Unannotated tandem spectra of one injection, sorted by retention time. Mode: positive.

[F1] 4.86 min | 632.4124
{"ms2": [[241.1942, 2], [337.2534, 7], [338.2575, 2], [355.2644, 100], [356.2649, 32], [357.2694, 5], [373.2722, 28], [374.2791, 8], [410.7652, 2], [428.2675, 3], [429.2343, 3], [431.2756, 21], [432.2798, 4], [447.2418, 19], [448.2458, 4], [465.2523, 30], [466.2557, 11], [483.2646, 8]]}

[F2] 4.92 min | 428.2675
{"ms2": [[119.0873, 2], [145.1019, 4], [147.1178, 4], [159.1172, 2], [161.1333, 5], [185.1380, 2], [199.1501, 4], [213.1653, 8], [227.1800, 4], [241.1947, 2], [245.1540, 4], [247.1692, 5], [261.1885, 3], [337.2536, 4], [355.2643, 100], [356.2660, 26], [357.2685, 3], [373.2744, 6], [374.2797, 2], [393.2083, 4], [411.2197, 6], [412.2269, 3]]}

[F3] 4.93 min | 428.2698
{"ms2": [[121.1011, 2], [147.1188, 5], [159.1181, 4], [199.1515, 6], [211.1478, 2], [213.1651, 5], [227.1445, 3], [245.1558, 6], [247.1710, 4], [255.2101, 2], [261.1863, 2], [287.2010, 2], [319.2404, 3], [337.2560, 7], [355.2638, 100], [356.2682, 31], [357.2718, 5], [373.2733, 7], [393.2138, 3], [411.2214, 8]]}

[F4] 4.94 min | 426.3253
{"ms2": [[105.0706, 4], [133.1036, 5], [145.1031, 9], [147.1150, 5], [173.1328, 6], [187.1512, 5], [199.1502, 7], [213.1636, 5], [227.1435, 4], [245.1554, 13], [247.1681, 6], [254.1997, 4], [255.2088, 5], [259.1692, 4], [319.2449, 4], [337.2545, 5], [355.2633, 100], [356.2681, 21], [373.2690, 5], [393.2118, 10], [411.2207, 20], [412.2244, 8]]}

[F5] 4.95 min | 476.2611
{"ms2": [[140.0724, 13], [159.1156, 11], [167.1068, 8], [213.1637, 8], [227.1461, 7], [233.1623, 6], [340.1624, 6], [345.0861, 6], [355.2624, 94], [356.2636, 32], [383.1738, 6], [418.2534, 6], [419.2360, 8], [429.3573, 5], [431.2766, 12], [432.2852, 28], [433.2771, 12], [447.2399, 43], [448.2496, 9], [456.2393, 9], [465.2518, 100], [466.2514, 17]]}

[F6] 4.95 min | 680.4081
{"ms2": [[141.9653, 8], [199.1576, 9], [228.1372, 9], [254.1539, 10], [261.1823, 8], [309.2552, 8], [337.2543, 14], [355.2639, 100], [356.2634, 39], [357.1893, 10], [373.2708, 30], [375.2304, 9], [401.2471, 11], [410.2599, 14], [437.2892, 11], [447.2446, 16], [465.2518, 35], [466.2585, 14], [563.2409, 9], [614.8995, 13], [621.1906, 9], [662.9229, 8]]}

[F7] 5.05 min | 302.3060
{"ms2": [[88.0780, 15], [103.0553, 5], [106.0855, 6], [113.1208, 5], [142.0163, 3], [162.0082, 7], [168.9364, 3], [196.8953, 6], [198.9387, 6], [213.1604, 3], [215.1011, 5], [218.9249, 5], [234.9059, 6], [235.0605, 4], [258.2822, 9], [261.0862, 5], [261.2893, 3], [272.9526, 5], [284.2927, 13], [302.3087, 100]]}

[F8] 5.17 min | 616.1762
{"ms2": [[80.9492, 6], [227.1311, 6], [240.9312, 6], [252.9837, 6], [264.9555, 6], [289.9415, 6], [290.9254, 8], [331.9568, 7], [340.8879, 10], [362.8592, 6], [416.8647, 6], [555.1547, 9], [555.2675, 6], [556.1686, 7], [557.1625, 58], [558.0139, 13], [558.1672, 21], [559.1662, 9], [560.7426, 8], [572.1676, 10], [614.1735, 16], [616.1799, 100]]}

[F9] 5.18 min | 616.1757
{"ms2": [[86.0969, 4], [198.8975, 5], [229.1299, 4], [262.9157, 6], [267.9373, 4], [278.9147, 5], [280.9171, 4], [309.9499, 5], [335.0534, 5], [393.9745, 7], [420.2184, 4], [455.9792, 5], [496.1602, 5], [540.0013, 5], [557.1650, 73], [558.1685, 24], [559.1675, 5], [564.7508, 5], [572.1371, 11], [573.1558, 6], [614.1906, 4], [616.1743, 100]]}

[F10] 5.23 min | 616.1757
{"ms2": [[84.0828, 2], [128.9591, 3], [133.9715, 2], [296.8956, 3], [351.9528, 6], [373.9705, 3], [396.8654, 3], [413.9860, 3], [455.9829, 4], [498.1525, 3], [498.1755, 5], [498.8581, 3], [530.3237, 3], [540.0167, 4], [555.1660, 6], [557.0963, 3], [557.1633, 67], [557.5753, 3], [558.1690, 23], [559.1814, 6], [614.1851, 13], [616.1764, 100]]}

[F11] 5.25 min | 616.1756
{"ms2": [[207.9941, 2], [268.9160, 3], [295.0685, 2], [373.0262, 2], [392.8747, 5], [413.9720, 2], [414.8307, 2], [455.9775, 2], [498.1474, 4], [504.3632, 2], [527.1448, 2], [540.0150, 3], [543.1790, 2], [552.7899, 2], [555.1791, 6], [556.1886, 2], [557.1645, 71], [558.1693, 16], [559.1593, 4], [572.1558, 4], [614.1754, 8], [616.1790, 100]]}

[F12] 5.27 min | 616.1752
{"ms2": [[99.9886, 2], [123.0103, 2], [128.9510, 3], [158.9680, 2], [184.9648, 2], [185.1359, 2], [477.9903, 3], [498.1520, 3], [524.7864, 2], [540.0085, 3], [543.1356, 2], [555.1835, 4], [556.1829, 4], [556.2167, 2], [557.1631, 65], [558.1631, 27], [559.1551, 2], [572.1507, 3], [583.3227, 2], [597.8920, 2], [614.1786, 8], [616.1747, 100]]}

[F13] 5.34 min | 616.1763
{"ms2": [[105.9830, 1], [257.1307, 2], [262.9251, 1], [342.8780, 2], [362.8746, 1], [413.9732, 2], [414.8789, 1], [457.9929, 2], [477.9861, 2], [486.1471, 2], [498.1562, 4], [499.1396, 2], [555.1679, 3], [556.1787, 2], [557.0657, 2], [557.1656, 44], [558.1685, 23], [559.1583, 4], [572.1546, 2], [586.1606, 1], [614.1913, 8], [616.1764, 100]]}

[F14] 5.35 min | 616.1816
{"ms2": [[148.9340, 2], [152.0596, 2], [236.9369, 2], [248.9759, 2], [290.9037, 2], [420.8490, 2], [430.8039, 2], [480.8619, 2], [498.1462, 5], [540.0109, 1], [543.1608, 2], [544.1562, 3], [555.1709, 2], [556.1586, 2], [557.1632, 36], [558.1671, 18], [558.2241, 1], [559.1779, 3], [572.1559, 4], [573.1581, 2], [614.1744, 3], [616.1757, 100]]}

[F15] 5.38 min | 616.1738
{"ms2": [[224.9580, 2], [239.1549, 2], [262.9292, 3], [394.8527, 2], [468.9000, 2], [490.9108, 2], [498.1392, 4], [538.9559, 2], [539.9971, 4], [544.1503, 3], [554.7592, 3], [555.1569, 3], [556.1639, 3], [556.7899, 2], [557.1610, 60], [558.1669, 14], [559.1675, 7], [572.1635, 3], [577.0277, 2], [614.1711, 10], [614.2154, 2], [616.1780, 100]]}

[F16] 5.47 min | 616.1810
{"ms2": [[210.0505, 2], [210.9126, 3], [257.1251, 2], [329.9591, 2], [429.8079, 2], [445.8379, 2], [488.2378, 2], [498.1350, 2], [526.1694, 2], [540.0073, 3], [543.1354, 2], [555.1609, 5], [556.1824, 2], [556.9119, 2], [557.1613, 33], [557.3779, 2], [558.1713, 11], [559.1738, 3], [572.1584, 5], [573.1459, 4], [614.1864, 5], [616.1746, 100]]}

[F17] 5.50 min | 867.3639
{"ms2": [[90.9784, 5], [135.0067, 5], [158.9700, 5], [226.9520, 10], [227.9581, 4], [231.1213, 6], [253.1694, 4], [296.2086, 5], [310.8102, 6], [338.1441, 5], [384.8566, 5], [437.1949, 7], [453.1254, 6], [453.1688, 100], [454.1710, 25], [455.1653, 15], [462.1117, 4], [466.8189, 4], [494.2574, 6], [532.8906, 5], [568.3317, 5], [776.7274, 4]]}

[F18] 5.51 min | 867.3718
{"ms2": [[82.9472, 6], [143.9865, 7], [185.0918, 6], [204.0926, 7], [226.9512, 13], [237.1516, 8], [284.1671, 7], [296.1585, 6], [296.9885, 10], [299.1362, 9], [397.1082, 6], [437.1949, 14], [453.1681, 100], [454.1655, 18], [484.9951, 7], [510.2791, 7], [518.7670, 7], [528.8495, 8], [548.8027, 6], [572.8426, 8], [740.8672, 8], [835.7266, 8]]}

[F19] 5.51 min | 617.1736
{"ms2": [[186.9644, 6], [187.0332, 4], [254.9263, 5], [351.9617, 9], [393.9692, 9], [413.9790, 7], [437.1947, 7], [455.9824, 5], [457.9803, 10], [475.9926, 6], [477.9917, 17], [498.1508, 10], [540.0023, 26], [556.1788, 6], [557.1627, 100], [558.0222, 15], [558.1682, 35], [559.1736, 17], [572.1522, 6], [573.1545, 8], [614.1815, 9], [617.1783, 79]]}

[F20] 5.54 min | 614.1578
{"ms2": [[159.0943, 4], [200.9562, 4], [202.2149, 5], [226.8974, 4], [231.0387, 4], [247.9331, 4], [277.2121, 5], [294.8809, 4], [299.9270, 4], [308.9171, 5], [340.8993, 7], [346.9527, 5], [498.1531, 11], [542.1393, 4], [555.1465, 4], [557.1642, 100], [558.1620, 30], [570.1721, 4], [570.9375, 5], [572.1549, 12], [573.1525, 5], [573.2033, 4]]}

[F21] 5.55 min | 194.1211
{"ms2": [[79.0576, 8], [82.9679, 7], [98.0614, 16], [102.9479, 8], [105.0051, 9], [105.0438, 6], [107.0503, 100], [114.9235, 8], [115.0479, 9], [131.0244, 13], [135.0440, 82], [135.1077, 5], [135.1202, 8], [136.0464, 7], [138.1253, 7], [194.1231, 12]]}

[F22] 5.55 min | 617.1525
{"ms2": [[288.9263, 6], [358.3337, 5], [390.8797, 4], [393.9709, 15], [415.9704, 6], [435.2033, 5], [455.9901, 5], [476.0019, 11], [477.9832, 7], [498.1605, 7], [540.0072, 27], [543.1615, 4], [557.1624, 100], [558.1661, 46], [558.2206, 4], [559.1697, 9], [572.1013, 4], [572.1493, 6], [573.1461, 6], [614.1758, 25], [614.8517, 5], [615.1902, 10]]}

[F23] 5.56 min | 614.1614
{"ms2": [[90.9761, 5], [158.9680, 5], [174.9736, 5], [218.9155, 4], [218.9460, 4], [226.9579, 4], [338.8889, 4], [362.8728, 4], [436.8963, 4], [437.1921, 5], [446.3825, 5], [458.8112, 4], [493.2086, 4], [498.1571, 7], [529.1728, 4], [555.1721, 16], [556.1638, 5], [557.1099, 7], [557.1635, 100], [558.1665, 46], [559.1775, 8], [572.1558, 19]]}

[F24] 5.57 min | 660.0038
{"ms2": [[116.9210, 8], [128.9547, 11], [200.9580, 8], [214.1192, 7], [226.9520, 7], [264.9412, 8], [300.9848, 8], [346.8823, 9], [396.8729, 7], [456.8131, 8], [538.6605, 9], [540.7631, 7], [554.1564, 8], [557.1652, 8], [558.1722, 16], [573.1513, 7], [615.1733, 7], [616.1798, 100], [617.1849, 35], [618.1578, 14], [619.1734, 10], [632.1857, 7]]}

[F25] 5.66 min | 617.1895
{"ms2": [[135.0056, 3], [246.9249, 5], [298.9001, 5], [333.9453, 4], [340.8741, 5], [393.9745, 12], [411.9954, 4], [413.9735, 4], [475.9919, 4], [477.9887, 14], [529.1612, 4], [540.0074, 34], [555.1643, 7], [556.1882, 5], [557.1648, 100], [558.0181, 12], [558.1699, 48], [559.1685, 7], [572.1577, 11], [614.1313, 5], [614.1797, 15], [615.1590, 4]]}

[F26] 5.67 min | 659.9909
{"ms2": [[90.9792, 15], [224.9616, 9], [248.9198, 8], [262.8673, 8], [308.8648, 7], [318.8903, 10], [325.1605, 7], [337.8681, 11], [388.8091, 8], [460.8576, 8], [494.2579, 8], [499.1409, 7], [509.8479, 8], [536.3669, 7], [554.9169, 9], [557.1655, 24], [559.1232, 7], [593.0288, 9], [616.1793, 100], [617.1773, 72], [618.1847, 16], [632.1685, 8]]}

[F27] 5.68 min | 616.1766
{"ms2": [[125.9917, 3], [226.9526, 2], [294.7479, 2], [374.8828, 2], [437.4607, 2], [496.1469, 3], [499.1578, 2], [526.1518, 3], [528.1613, 4], [530.1583, 2], [540.0182, 3], [554.1574, 2], [555.1627, 4], [556.1755, 4], [557.0943, 3], [557.1669, 63], [558.1666, 33], [559.1609, 5], [572.1447, 6], [573.1559, 5], [614.1720, 9], [616.1772, 100]]}

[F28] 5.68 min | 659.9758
{"ms2": [[168.9329, 8], [226.9473, 12], [262.9195, 13], [294.8865, 8], [300.9118, 12], [348.8960, 8], [371.2258, 11], [374.9856, 10], [400.9950, 7], [419.1842, 8], [437.1718, 8], [484.7789, 7], [488.8094, 8], [540.2790, 11], [548.7855, 7], [557.1669, 22], [558.1604, 18], [559.1594, 13], [567.7382, 10], [616.1747, 100], [617.1858, 28], [657.1887, 8]]}

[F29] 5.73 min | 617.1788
{"ms2": [[239.0304, 4], [331.9545, 13], [393.9840, 6], [413.2216, 4], [413.9816, 5], [415.9751, 7], [475.9986, 10], [477.9888, 14], [498.1604, 11], [515.8856, 4], [540.0071, 17], [543.1426, 4], [555.1550, 8], [556.1629, 7], [557.1652, 100], [558.0148, 10], [558.1651, 34], [559.1680, 5], [572.1571, 16], [614.1850, 10], [615.1922, 8], [617.1798, 59]]}

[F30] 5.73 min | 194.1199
{"ms2": [[103.0561, 8], [107.0514, 55], [108.0498, 6], [135.0449, 100], [135.0902, 9], [136.0486, 10], [175.0763, 7], [188.9668, 4]]}

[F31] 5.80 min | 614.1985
{"ms2": [[158.9918, 3], [164.9181, 4], [188.9173, 4], [210.9250, 3], [227.9547, 4], [294.8793, 4], [342.0699, 4], [364.9069, 4], [440.8624, 4], [498.1462, 3], [512.1064, 5], [541.1503, 4], [554.1488, 3], [555.1547, 4], [556.1652, 5], [557.1625, 100], [558.1688, 27], [559.1675, 4], [567.2416, 4], [571.1813, 3], [572.1488, 13], [612.1719, 3]]}

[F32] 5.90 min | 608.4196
{"ms2": [[211.1490, 2], [221.1568, 2], [243.2122, 3], [275.2041, 3], [321.2604, 5], [339.2686, 5], [340.2697, 3], [357.2801, 100], [358.2839, 23], [359.2896, 3], [394.2641, 3], [394.7692, 3], [403.2690, 5], [403.7787, 6], [413.2397, 5], [413.2815, 3], [431.2481, 15], [432.2549, 4], [449.2572, 28], [450.2634, 8], [467.2681, 12], [468.2813, 3]]}

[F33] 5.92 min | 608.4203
{"ms2": [[149.1341, 3], [211.1503, 3], [243.2116, 3], [247.1705, 5], [275.2062, 3], [301.2101, 2], [321.2599, 3], [339.2674, 3], [357.2785, 100], [358.2813, 25], [359.2845, 3], [403.2683, 7], [412.2746, 7], [415.2791, 3], [421.2799, 5], [431.2479, 16], [432.2574, 5], [449.2597, 16], [450.2615, 8], [467.2708, 10], [468.2796, 5], [608.4240, 3]]}

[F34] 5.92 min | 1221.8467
{"ms2": [[437.2658, 47], [438.2692, 14], [439.2743, 3], [823.5399, 6], [824.5397, 11], [825.5473, 12], [826.5490, 3], [827.5366, 3], [828.5320, 3], [829.5567, 100], [830.5576, 45], [831.5612, 16], [832.5636, 3]]}

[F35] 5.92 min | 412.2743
{"ms2": [[81.0709, 7], [107.0863, 13], [119.0874, 11], [121.1042, 8], [149.1293, 10], [150.1392, 7], [163.1472, 7], [173.0985, 6], [175.1479, 13], [177.1304, 6], [189.1655, 8], [212.1542, 6], [229.1958, 9], [243.2076, 7], [247.1715, 7], [275.2078, 6], [301.2181, 11], [339.2683, 16], [357.2796, 100], [358.2848, 20], [395.2230, 14], [397.2614, 6]]}

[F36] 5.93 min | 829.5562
{"ms2": [[357.2744, 2], [415.2838, 9], [416.2930, 2], [437.1947, 21], [437.2638, 100], [438.1927, 4], [438.2679, 28], [439.2720, 6], [547.2422, 2], [829.5558, 4]]}

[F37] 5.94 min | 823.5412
{"ms2": [[358.2946, 13], [415.2454, 8], [415.2841, 9], [431.2498, 28], [432.2664, 8], [437.1886, 16], [437.2602, 64], [449.2589, 63], [450.2613, 22], [450.5303, 7], [467.2661, 30], [468.2740, 10], [481.2798, 7], [483.2368, 8], [500.3022, 8], [535.3402, 8], [600.3726, 10], [609.8956, 7], [627.3929, 18], [627.8945, 12], [628.9030, 13], [823.5372, 100]]}

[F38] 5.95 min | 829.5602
{"ms2": [[357.2819, 5], [415.2803, 7], [433.3012, 3], [437.1919, 18], [437.2637, 100], [438.2017, 8], [438.2665, 25], [439.2724, 3], [455.2788, 5], [627.8822, 2], [757.5117, 2], [775.5174, 2], [829.5480, 9]]}

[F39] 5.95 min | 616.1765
{"ms2": [[147.1143, 3], [357.2800, 10], [358.2874, 4], [411.2011, 4], [415.1694, 3], [415.2830, 6], [415.9827, 4], [431.2493, 3], [438.2713, 4], [449.2506, 3], [455.9850, 3], [498.1476, 4], [543.1485, 4], [544.1541, 3], [555.1747, 3], [557.1641, 50], [558.1695, 20], [559.1586, 3], [572.1500, 4], [586.1561, 3], [614.1780, 3], [616.1794, 100]]}

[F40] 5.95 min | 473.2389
{"ms2": [[80.9483, 21], [82.9450, 12], [86.0694, 11], [140.0688, 42], [200.9553, 12], [265.1239, 8], [306.1370, 9], [339.2665, 9], [357.2827, 9], [368.9987, 9], [401.3116, 10], [404.2244, 11], [413.2446, 22], [415.2853, 100], [416.2878, 28], [417.2856, 13], [431.2545, 72], [432.2467, 15], [433.2896, 30], [437.2573, 33], [449.2572, 10], [467.2564, 12]]}

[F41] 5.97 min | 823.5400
{"ms2": [[203.1812, 8], [431.2542, 42], [431.8522, 7], [432.2515, 14], [433.2577, 7], [434.2998, 10], [437.1943, 41], [437.2679, 58], [438.2669, 11], [449.2591, 36], [450.2592, 27], [467.2620, 30], [468.2746, 21], [557.1504, 7], [594.3019, 10], [609.8806, 11], [618.3984, 12], [622.0710, 8], [627.3877, 24], [627.8907, 17], [628.3998, 10], [823.5412, 100]]}

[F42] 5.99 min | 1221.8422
{"ms2": [[437.2647, 75], [438.2675, 14], [439.2698, 4], [823.5385, 5], [824.5422, 10], [825.5443, 11], [826.5419, 3], [827.5430, 2], [829.5559, 100], [830.5599, 50], [831.5610, 15], [832.5666, 4]]}

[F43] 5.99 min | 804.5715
{"ms2": [[415.2821, 100], [416.2855, 19], [433.2931, 16], [434.2953, 3], [608.4194, 2]]}

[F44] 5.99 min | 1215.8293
{"ms2": [[431.2666, 3], [437.2632, 21], [438.2678, 6], [823.5379, 100], [824.5402, 53], [825.5474, 13], [827.5479, 3], [829.5562, 54], [830.5579, 10]]}

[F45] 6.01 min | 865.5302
{"ms2": [[80.9489, 11], [82.9467, 5], [357.2769, 5], [437.2611, 16], [449.2511, 3], [453.2087, 3], [468.3196, 3], [471.2302, 4], [473.2393, 100], [474.2415, 23], [474.3446, 5], [475.2404, 35], [476.2429, 3], [477.2527, 6], [529.1464, 3], [548.1747, 3], [573.2481, 4], [627.4028, 4], [700.7146, 4], [729.4874, 3], [825.5376, 3], [846.5321, 3]]}

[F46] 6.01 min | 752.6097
{"ms2": [[121.1045, 10], [140.0666, 9], [226.9505, 17], [295.1273, 12], [349.2392, 7], [356.2368, 7], [358.2145, 7], [360.3256, 84], [361.3179, 16], [365.1064, 6], [415.2821, 100], [416.2903, 39], [417.2718, 8], [433.2899, 20], [434.2965, 11], [437.2572, 14], [438.2726, 10], [505.2416, 7], [558.2421, 10], [699.3677, 8], [705.1229, 7], [735.2097, 7]]}

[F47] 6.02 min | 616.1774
{"ms2": [[95.0122, 1], [199.1788, 2], [223.1014, 2], [357.2798, 5], [381.1246, 2], [415.2959, 2], [437.2745, 5], [498.1474, 6], [501.0090, 2], [555.1702, 6], [556.0144, 2], [556.1638, 2], [557.1660, 59], [558.0034, 2], [558.0958, 2], [558.1658, 15], [559.1089, 2], [559.1674, 4], [572.1570, 7], [601.1641, 3], [614.1808, 11], [616.1777, 100]]}

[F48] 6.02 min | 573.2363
{"ms2": [[90.9761, 7], [157.0031, 5], [158.9593, 6], [213.1123, 5], [257.1399, 5], [296.1911, 6], [304.9160, 6], [363.1241, 6], [413.2037, 5], [431.2451, 6], [437.0017, 8], [437.2643, 100], [438.2247, 6], [438.2637, 10], [439.2627, 6], [482.9718, 5], [497.2130, 6], [505.2613, 9], [507.2609, 6], [519.1890, 5], [529.2006, 5], [571.2117, 5]]}

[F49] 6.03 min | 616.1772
{"ms2": [[229.9839, 2], [331.9620, 2], [437.2594, 2], [438.2686, 2], [470.1206, 2], [498.1499, 2], [526.1570, 2], [529.1532, 2], [531.1985, 2], [544.1552, 2], [555.1711, 5], [556.1614, 3], [557.1631, 59], [558.1135, 2], [558.1698, 15], [559.1680, 6], [560.1880, 2], [572.1521, 3], [587.1724, 2], [614.1776, 4], [614.3259, 2], [616.1768, 100]]}

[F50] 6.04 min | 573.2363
{"ms2": [[90.9772, 15], [236.9183, 11], [297.0010, 9], [430.8068, 5], [434.9432, 7], [437.2677, 100], [437.4176, 5], [438.1783, 10], [438.2715, 47], [439.2593, 6], [441.1638, 7], [455.2788, 15], [459.1280, 6], [462.8710, 6], [479.2224, 8], [505.2526, 31], [506.2520, 18], [526.2133, 7], [529.2306, 10], [531.1649, 6], [533.5298, 7], [571.2357, 8]]}

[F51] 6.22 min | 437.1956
{"ms2": [[80.9484, 6], [84.0808, 7], [90.9761, 7], [115.0755, 6], [128.0735, 7], [128.9546, 7], [177.9704, 6], [184.8882, 6], [187.1123, 10], [210.1806, 7], [232.9093, 5], [242.9384, 8], [257.0756, 6], [261.2141, 6], [263.1618, 5], [264.9312, 7], [321.1542, 6], [355.2674, 6], [361.1525, 7], [361.2329, 6], [383.3350, 6], [437.1927, 100]]}

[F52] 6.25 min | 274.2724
{"ms2": [[78.9908, 58], [88.0777, 38], [124.0885, 20], [128.9518, 31], [145.1015, 33], [147.0423, 30], [162.9367, 24], [173.0970, 33], [230.9518, 36], [231.2555, 46], [235.0062, 27], [254.2581, 47], [255.2556, 44], [256.2708, 100]]}

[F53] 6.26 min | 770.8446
{"ms2": [[90.9729, 9], [158.9627, 18], [200.9541, 10], [201.9582, 11], [226.9557, 31], [232.9123, 23], [252.8827, 12], [276.9869, 11], [287.1711, 13], [294.8907, 9], [336.9337, 13], [346.8969, 11], [362.9266, 10], [366.8789, 14], [374.0931, 12], [424.7798, 12], [437.1939, 100], [438.1858, 24], [593.7460, 11], [635.0067, 12], [683.5062, 11], [716.8355, 12]]}

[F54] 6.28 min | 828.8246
{"ms2": [[86.0951, 21], [104.1084, 14], [158.9639, 29], [184.0751, 100], [200.9498, 18], [215.0681, 13], [226.9526, 17], [244.9786, 10], [256.9661, 10], [278.0413, 9], [280.9190, 9], [282.8988, 12], [288.9276, 12], [414.8791, 12], [451.8750, 10], [460.9107, 10], [462.8035, 13], [488.8960, 11], [496.9356, 10], [516.8312, 10], [683.4899, 11], [767.5825, 13]]}

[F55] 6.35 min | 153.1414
{"ms2": [[98.0840, 14], [125.1090, 14], [127.0895, 9], [153.1384, 100]]}

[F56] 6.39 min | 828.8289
{"ms2": [[90.9777, 19], [104.1040, 9], [128.9550, 11], [158.9662, 28], [184.0739, 100], [185.0710, 10], [200.9539, 28], [216.9235, 12], [284.8135, 9], [290.0764, 18], [310.9097, 10], [324.0041, 8], [352.9135, 30], [354.9611, 9], [394.9606, 8], [421.8916, 10], [573.1537, 8], [648.6246, 9], [654.6271, 14], [803.0298, 9], [813.7054, 8], [825.6605, 9]]}

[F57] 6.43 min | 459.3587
{"ms2": [[128.9597, 19], [175.1149, 8], [184.8887, 22], [185.1520, 7], [191.0273, 8], [195.0007, 7], [221.9351, 9], [241.0809, 8], [265.2815, 8], [282.8493, 9], [286.8491, 14], [325.1554, 10], [362.0985, 14], [371.9261, 16], [394.3318, 5], [456.7562, 9], [459.3597, 100]]}

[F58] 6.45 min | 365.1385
{"ms2": [[90.9779, 100], [100.0737, 9], [110.0568, 5], [121.1022, 8], [143.0972, 8], [158.9631, 29], [182.8969, 8], [184.8875, 12], [188.0742, 8], [226.9517, 7], [336.3332, 11], [363.1580, 24], [363.2447, 5]]}

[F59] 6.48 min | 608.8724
{"ms2": [[90.9777, 12], [108.0804, 8], [128.9539, 8], [158.9663, 13], [179.1086, 7], [200.9527, 100], [216.9213, 7], [257.1813, 9], [266.9770, 7], [268.9348, 6], [283.1160, 8], [297.1195, 7], [310.9200, 6], [325.1250, 7], [336.9277, 11], [338.0217, 5], [360.3076, 7], [475.1649, 6], [605.1965, 6], [605.3807, 10], [605.7339, 9], [606.5541, 6]]}

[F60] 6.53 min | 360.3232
{"ms2": [[85.1030, 8], [90.9776, 100], [92.0599, 9], [96.0894, 9], [97.0514, 6], [110.1040, 8], [113.0588, 11], [115.0376, 9], [116.0609, 10], [121.0488, 7], [123.1104, 9], [158.9666, 15], [165.0746, 6], [177.9460, 9], [184.8919, 12], [197.0659, 9], [225.1701, 6], [226.9561, 21], [284.2984, 8], [301.1392, 9], [315.2705, 7], [344.2051, 12]]}

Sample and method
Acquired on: maXis
Preparation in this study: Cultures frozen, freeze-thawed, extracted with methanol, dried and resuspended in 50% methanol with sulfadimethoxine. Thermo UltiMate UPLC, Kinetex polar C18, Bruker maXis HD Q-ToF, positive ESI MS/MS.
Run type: medium control
Extract: methanol
Medium: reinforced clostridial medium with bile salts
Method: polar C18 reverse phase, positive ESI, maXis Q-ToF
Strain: Treponema denticola ASLM
Time: 72 h anaerobic incubation
Project: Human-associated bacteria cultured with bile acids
